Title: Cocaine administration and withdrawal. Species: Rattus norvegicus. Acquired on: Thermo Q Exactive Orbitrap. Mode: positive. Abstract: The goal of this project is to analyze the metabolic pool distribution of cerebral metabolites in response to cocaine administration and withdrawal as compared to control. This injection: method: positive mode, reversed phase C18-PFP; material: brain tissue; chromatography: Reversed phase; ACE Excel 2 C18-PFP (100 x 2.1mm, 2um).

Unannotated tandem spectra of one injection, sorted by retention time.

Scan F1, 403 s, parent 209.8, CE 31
139.1 7
153.2 1
163.1 15
164.0 7
166.1 1
167.1 9
168.1 1
177.9 100
179.2 1
179.9 3
181.1 2
182.1 3
191.1 6
192.1 5
193.1 1
195.6 2

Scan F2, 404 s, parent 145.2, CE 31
85.1 45
86.2 3
98.1 1
99.1 23
102.0 1
103.1 3
127.0 100
128.0 1

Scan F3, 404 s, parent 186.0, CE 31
77.1 6
95.1 12
97.0 3
104.0 11
110.1 77
111.1 7
120.2 14
123.2 18
125.0 4
126.1 7
129.1 3
138.0 5
139.1 19
140.2 15
141.1 3
142.9 22
144.2 3
149.1 11
150.2 6
151.1 11
153.0 9
154.0 9
157.1 21
158.1 5
167.1 94
168.2 51
169.0 77
170.0 100

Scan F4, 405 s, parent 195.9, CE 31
149.2 1
151.0 1
154.1 2
163.9 100
167.2 1
168.2 1
177.1 3
178.0 3
181.7 2

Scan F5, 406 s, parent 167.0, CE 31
95.1 3
105.1 7
107.2 9
109.1 7
110.1 3
111.1 3
120.1 55
121.1 100
122.1 6
123.1 20
124.1 6
125.1 13
130.1 4
131.1 4
132.1 4
133.1 3
134.1 13
135.0 85
136.0 9
137.0 5
138.1 29
139.1 39
140.1 4
148.1 28
149.1 97
150.1 13
151.2 3
153.1 3

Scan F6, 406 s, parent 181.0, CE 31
112.2 1
116.1 1
121.3 2
123.3 1
132.3 5
133.2 64
134.1 100
135.2 22
138.1 2
139.2 1
145.0 1
149.0 90
151.1 1
152.1 13
153.2 5
160.9 2
162.1 16
163.1 29
164.0 3
166.9 1

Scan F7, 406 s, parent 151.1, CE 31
59.2 2
81.2 1
89.1 5
91.2 5
93.2 9
95.1 3
100.0 1
102.2 1
104.1 5
105.2 6
106.2 1
107.1 100
108.1 1
109.1 52
118.0 1
121.1 5
122.1 10
123.1 64
124.2 4
130.0 2
131.9 89
133.0 79
134.1 6
151.0 1

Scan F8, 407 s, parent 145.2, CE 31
85.1 49
86.2 3
98.4 2
99.1 23
102.1 1
103.2 3
127.0 100
128.1 2

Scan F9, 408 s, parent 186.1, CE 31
77.0 7
95.0 11
100.1 3
104.0 10
110.1 56
111.2 5
120.1 13
123.1 18
125.1 3
126.1 6
138.2 5
139.1 14
140.1 9
141.1 3
142.3 4
143.1 17
144.2 3
149.1 6
150.2 4
151.1 15
153.1 6
154.0 5
157.2 15
158.2 7
167.1 67
168.3 50
169.1 93
170.1 100

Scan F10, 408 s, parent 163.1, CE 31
84.9 1
89.1 25
101.0 7
103.1 2
105.1 2
107.1 100
116.0 4
117.1 16
118.0 16
119.0 7
120.0 1
121.2 2
127.2 2
129.9 7
131.1 13
132.0 78
134.0 45
135.0 4
136.1 2
144.0 5
145.0 22
146.1 5
147.1 3
149.0 1
149.9 4

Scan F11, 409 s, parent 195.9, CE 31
133.1 1
149.1 2
150.1 1
151.0 3
152.0 2
153.1 1
154.2 2
163.9 100
167.1 1
168.2 2
177.0 4
178.0 5
179.1 2
181.7 2

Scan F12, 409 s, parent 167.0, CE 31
95.2 4
105.1 10
107.1 14
108.1 4
109.2 7
110.1 3
111.1 5
116.1 4
117.2 3
120.1 42
121.1 75
122.2 7
123.2 17
124.1 8
125.2 11
126.1 3
131.1 4
132.0 5
134.0 11
135.0 46
136.1 5
137.1 4
138.1 27
139.1 40
140.1 4
148.3 26
149.1 100
150.1 13

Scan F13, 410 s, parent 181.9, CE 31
123.2 1
133.1 47
134.2 100
135.1 40
136.1 6
138.1 1
139.2 1
140.1 1
149.0 26
150.0 3
153.1 3
154.2 8
160.9 2
162.0 3
163.1 9
164.0 13
165.1 2

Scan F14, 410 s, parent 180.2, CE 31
105.1 2
107.3 1
108.2 1
109.2 2
112.2 3
120.2 2
121.2 2
123.2 1
132.1 8
133.1 78
134.1 100
135.2 20
137.0 3
138.1 2
139.2 2
144.1 1
145.1 4
147.0 4
148.0 3
150.9 31
152.1 26
153.2 3
161.1 11
162.1 42
163.1 93
165.1 2
180.0 2

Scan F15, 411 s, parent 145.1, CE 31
85.1 50
86.2 3
98.3 2
99.1 24
102.1 1
103.2 3
117.2 1
127.0 100
128.2 1

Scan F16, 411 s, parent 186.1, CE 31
77.1 6
95.1 11
104.1 9
110.1 60
111.2 7
120.1 13
123.2 19
125.0 3
126.1 5
138.2 6
139.2 14
140.1 10
141.1 3
142.3 4
143.1 13
144.1 3
145.8 3
149.2 7
150.2 5
151.1 12
153.0 5
154.1 2
157.2 19
158.2 7
167.1 68
168.2 55
169.1 62
170.0 100

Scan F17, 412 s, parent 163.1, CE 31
89.1 27
100.9 6
103.1 2
105.1 2
107.1 100
116.1 2
117.1 16
118.0 11
119.1 7
120.1 1
121.2 2
127.0 2
130.0 5
131.2 11
132.0 50
133.9 31
135.1 5
136.0 1
144.0 5
145.0 22
146.0 9
147.0 3
149.1 1
150.0 3

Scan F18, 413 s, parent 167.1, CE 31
81.2 3
95.2 4
101.1 3
105.1 9
107.1 15
108.2 2
109.2 5
111.2 4
116.1 2
120.1 43
121.1 76
122.2 6
123.1 18
124.1 11
125.2 12
126.2 3
130.1 4
131.1 3
132.0 3
134.1 3
135.1 24
136.1 6
138.1 24
139.1 43
140.2 8
147.9 18
149.0 100
150.1 13

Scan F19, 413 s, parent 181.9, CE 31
121.3 2
123.1 1
133.2 53
134.2 100
135.1 44
136.1 5
139.2 2
140.1 2
149.0 13
150.1 2
151.1 1
153.2 4
154.1 8
161.0 2
162.0 3
163.2 12
164.0 15
165.0 2

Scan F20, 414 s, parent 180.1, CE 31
105.1 4
107.0 1
108.2 2
109.0 1
112.1 3
120.1 2
121.2 3
123.1 3
132.1 8
133.1 78
134.1 64
135.1 16
137.1 3
138.2 3
144.0 1
145.1 5
146.1 1
146.9 9
148.1 4
149.0 2
150.9 61
152.1 31
153.1 3
161.1 16
162.0 55
163.1 100
164.3 1
165.2 2

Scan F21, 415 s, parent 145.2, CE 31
85.1 50
86.2 3
99.0 27
102.1 2
103.2 3
127.1 100
128.1 1

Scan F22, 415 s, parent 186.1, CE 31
77.2 6
95.1 9
100.2 2
104.1 9
110.1 52
111.2 5
115.2 2
120.1 14
123.2 15
125.2 3
126.1 5
138.1 3
139.1 13
140.1 6
141.1 3
143.0 23
144.1 2
149.2 5
150.2 3
151.2 9
153.1 4
155.2 2
157.1 19
158.2 5
167.1 67
168.2 42
169.1 75
170.1 100

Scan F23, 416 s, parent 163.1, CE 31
85.1 1
89.1 32
100.1 1
101.1 7
103.1 2
105.1 4
107.1 100
116.3 3
117.1 17
118.0 9
119.1 9
120.2 1
121.2 3
127.1 2
130.0 3
131.1 7
132.0 39
133.2 3
134.0 24
135.1 7
136.1 2
144.0 6
145.1 22
146.0 19
147.1 4
150.0 2

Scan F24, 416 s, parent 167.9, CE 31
81.1 2
93.2 2
95.1 3
97.1 2
98.1 1
105.1 5
107.1 8
108.2 2
109.2 5
111.1 3
112.2 2
121.1 45
122.1 18
123.2 14
124.1 4
125.1 11
126.2 5
131.1 4
132.2 3
135.0 7
136.2 3
139.1 27
140.2 22
141.1 1
149.1 58
150.0 100
151.1 16
167.9 1

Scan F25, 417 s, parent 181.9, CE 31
121.1 1
123.2 2
133.1 47
134.1 100
135.1 40
136.2 6
138.1 1
139.2 1
140.1 1
149.0 5
150.1 1
153.1 3
154.1 8
161.1 2
162.1 3
163.1 12
164.0 20
165.1 3

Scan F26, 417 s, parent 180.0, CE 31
105.1 5
107.2 1
109.1 2
112.0 2
120.1 2
121.1 2
123.2 2
132.3 12
133.1 66
134.1 55
135.2 15
137.0 3
138.2 3
144.1 2
145.0 6
147.0 11
148.0 3
149.1 2
150.0 5
151.0 62
152.1 26
153.1 2
160.2 2
161.1 16
162.0 61
163.1 100
165.0 3
180.1 2

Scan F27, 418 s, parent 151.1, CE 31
59.2 1
81.1 2
88.3 1
89.2 5
91.1 4
93.1 11
95.2 5
100.2 1
103.4 1
104.2 3
105.2 6
107.1 100
109.1 54
121.2 2
122.2 8
123.1 62
124.2 4
130.0 1
131.9 84
133.0 63
134.2 6
149.4 1
151.1 1

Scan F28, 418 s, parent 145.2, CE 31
85.1 49
86.2 3
98.2 2
99.1 23
102.0 3
103.1 3
127.0 100

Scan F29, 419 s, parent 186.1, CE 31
77.2 6
95.0 9
100.2 3
104.1 10
110.1 56
111.2 8
120.0 14
123.2 15
125.1 5
126.1 5
138.1 4
139.1 15
140.2 8
141.1 4
142.9 20
144.0 3
146.1 3
149.1 5
150.1 3
151.1 14
153.1 6
157.1 14
158.2 6
159.0 3
167.1 61
168.2 43
169.1 58
170.0 100

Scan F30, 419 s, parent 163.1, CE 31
85.2 1
89.1 29
91.2 1
101.0 7
103.2 2
105.2 3
107.1 100
116.2 2
117.1 17
118.0 4
119.0 8
120.1 1
121.1 2
127.1 3
130.0 2
131.2 5
132.1 17
133.4 1
134.0 10
135.1 5
136.0 2
144.1 8
145.1 25
146.0 14
147.1 3
149.9 1

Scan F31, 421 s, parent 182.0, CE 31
105.1 2
133.2 49
134.1 100
135.1 41
136.2 6
139.1 1
140.2 2
149.1 2
153.1 3
154.1 8
161.2 2
162.1 3
163.2 10
164.0 26
165.0 3

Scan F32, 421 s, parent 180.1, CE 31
105.1 6
112.2 1
119.0 2
120.2 2
121.1 2
123.1 2
132.2 9
133.1 63
134.1 58
135.1 18
136.4 2
137.1 3
138.1 3
144.2 3
145.1 4
146.3 1
147.0 5
148.1 3
149.0 1
150.9 49
152.1 26
153.1 2
161.2 19
162.0 49
163.1 100
165.1 3

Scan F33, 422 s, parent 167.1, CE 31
81.0 3
93.1 2
95.2 5
97.0 3
105.1 15
107.1 21
109.2 6
110.1 3
111.1 5
117.1 4
120.1 58
121.2 100
122.2 10
123.0 23
124.0 12
125.1 13
126.2 6
130.0 5
131.1 5
135.0 7
136.0 5
137.2 3
138.1 30
139.1 47
140.1 9
148.2 26
149.1 96
150.1 21

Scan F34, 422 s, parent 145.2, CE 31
85.1 55
86.1 3
98.3 3
99.1 22
102.0 3
103.2 3
127.0 100
128.0 1

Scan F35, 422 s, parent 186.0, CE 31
77.1 7
95.1 9
100.1 3
104.1 12
109.4 3
110.2 54
111.1 6
120.1 13
123.2 14
125.2 4
126.2 4
138.2 5
139.1 16
140.1 12
141.1 4
142.9 23
144.2 3
146.0 3
149.2 6
150.2 2
151.1 10
153.2 4
157.1 16
158.1 6
167.1 70
168.2 44
169.1 60
170.1 100

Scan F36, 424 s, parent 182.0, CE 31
111.2 1
123.1 1
133.2 47
134.2 100
135.1 39
136.1 6
139.2 1
140.1 2
149.0 2
150.1 1
153.1 2
154.1 9
161.0 2
162.1 4
163.2 11
164.0 33
165.1 3

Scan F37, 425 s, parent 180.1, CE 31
105.1 3
107.4 2
112.2 2
120.2 2
121.2 2
123.1 2
125.1 1
127.1 1
132.1 6
133.1 58
134.1 67
135.1 19
136.1 2
137.2 2
138.2 2
144.1 3
145.1 3
147.1 3
148.0 2
149.0 1
150.9 37
152.1 18
153.1 3
161.2 17
162.0 51
163.1 100
164.2 1
165.1 2

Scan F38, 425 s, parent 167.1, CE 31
81.2 3
93.2 3
95.1 4
97.1 3
105.1 9
107.2 19
109.2 12
111.0 4
116.1 3
120.1 59
121.2 94
122.2 8
123.1 18
124.1 6
125.1 12
126.1 3
130.1 4
131.1 7
134.0 3
135.1 7
136.1 6
137.3 3
138.2 32
139.1 43
140.2 9
148.1 25
149.0 100
150.1 14

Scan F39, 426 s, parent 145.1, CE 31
85.1 53
86.1 4
98.3 3
99.1 20
102.0 3
103.2 3
127.0 100

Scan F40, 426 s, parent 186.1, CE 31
77.1 7
95.0 9
97.2 3
104.2 9
109.2 2
110.1 46
111.2 6
120.0 14
123.1 14
125.1 4
126.1 4
138.3 3
139.1 14
140.1 8
141.2 2
142.4 4
143.0 17
144.1 3
146.0 4
149.2 7
151.1 10
153.0 3
157.2 11
158.2 5
167.1 55
168.2 31
169.1 61
170.1 100

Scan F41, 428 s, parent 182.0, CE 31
105.1 1
121.2 1
133.1 47
134.1 100
135.1 38
136.1 5
137.0 1
139.2 1
140.2 2
153.1 3
154.1 10
161.0 2
162.0 3
163.2 13
164.0 32
165.1 2

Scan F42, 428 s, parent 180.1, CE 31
105.2 3
107.1 1
108.0 1
112.2 1
119.1 1
120.0 1
121.1 2
123.1 2
132.1 7
133.1 58
134.1 71
135.1 17
136.2 2
137.1 3
138.1 3
144.1 2
145.0 4
147.0 2
148.1 2
150.9 31
152.1 21
153.2 3
161.0 12
162.0 54
163.0 100
164.0 2
165.1 1

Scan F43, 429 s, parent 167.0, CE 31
81.2 3
88.1 2
95.1 4
97.2 4
105.2 8
107.1 16
109.1 5
111.2 3
116.3 3
120.1 55
121.2 100
122.1 5
123.1 12
124.2 12
125.1 15
126.2 4
130.0 3
131.2 5
135.1 5
136.0 7
137.3 5
138.1 26
139.1 41
140.1 5
147.0 2
148.0 25
149.1 94
150.0 16

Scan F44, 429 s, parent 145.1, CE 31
85.1 64
86.1 4
98.3 3
99.1 21
102.1 3
103.2 4
127.0 100
128.2 1

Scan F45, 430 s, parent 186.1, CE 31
77.1 8
95.1 8
97.2 4
100.1 3
104.1 9
110.1 42
111.1 6
115.1 2
120.0 11
123.1 11
125.1 4
126.2 4
138.2 3
139.1 9
140.2 7
141.1 3
142.2 3
143.0 17
146.1 3
149.2 4
151.1 8
153.2 5
157.1 11
158.2 6
167.1 54
168.3 38
169.1 55
170.1 100

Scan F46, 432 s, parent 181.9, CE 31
121.1 1
122.2 1
123.1 1
133.2 47
134.2 100
135.1 40
136.1 7
138.2 1
139.2 1
149.1 1
153.1 4
154.1 8
161.1 2
162.1 3
163.2 14
164.0 27
165.0 2

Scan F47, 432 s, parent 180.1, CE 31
105.1 4
107.2 1
108.2 1
112.2 2
119.2 1
120.2 2
121.2 3
123.1 3
125.2 1
132.1 6
133.1 58
134.1 67
135.1 17
136.0 2
137.1 3
138.1 3
145.1 4
147.1 3
148.0 1
149.1 1
150.9 31
152.1 25
153.1 2
160.4 2
161.3 18
162.1 51
163.1 100
165.2 2

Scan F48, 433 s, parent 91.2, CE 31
73.1 100

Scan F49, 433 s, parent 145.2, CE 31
84.1 1
85.1 73
86.2 5
98.3 2
99.1 22
102.0 4
103.2 4
127.1 100
128.1 1

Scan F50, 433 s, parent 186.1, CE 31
77.1 5
95.1 7
97.1 3
100.2 3
104.1 10
109.3 2
110.1 42
111.2 4
120.0 11
123.1 15
125.1 3
126.1 3
138.2 4
139.1 11
140.2 9
141.1 3
142.9 17
144.2 3
149.1 5
150.4 4
151.2 10
153.1 4
157.1 11
158.1 4
167.1 48
168.3 40
169.1 63
170.0 100

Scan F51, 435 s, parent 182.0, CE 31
105.1 1
121.2 1
123.1 2
133.1 47
134.1 100
135.1 42
136.2 5
137.1 1
138.2 1
140.2 2
153.0 3
154.1 10
161.0 2
162.0 3
163.3 16
164.0 39
165.0 3
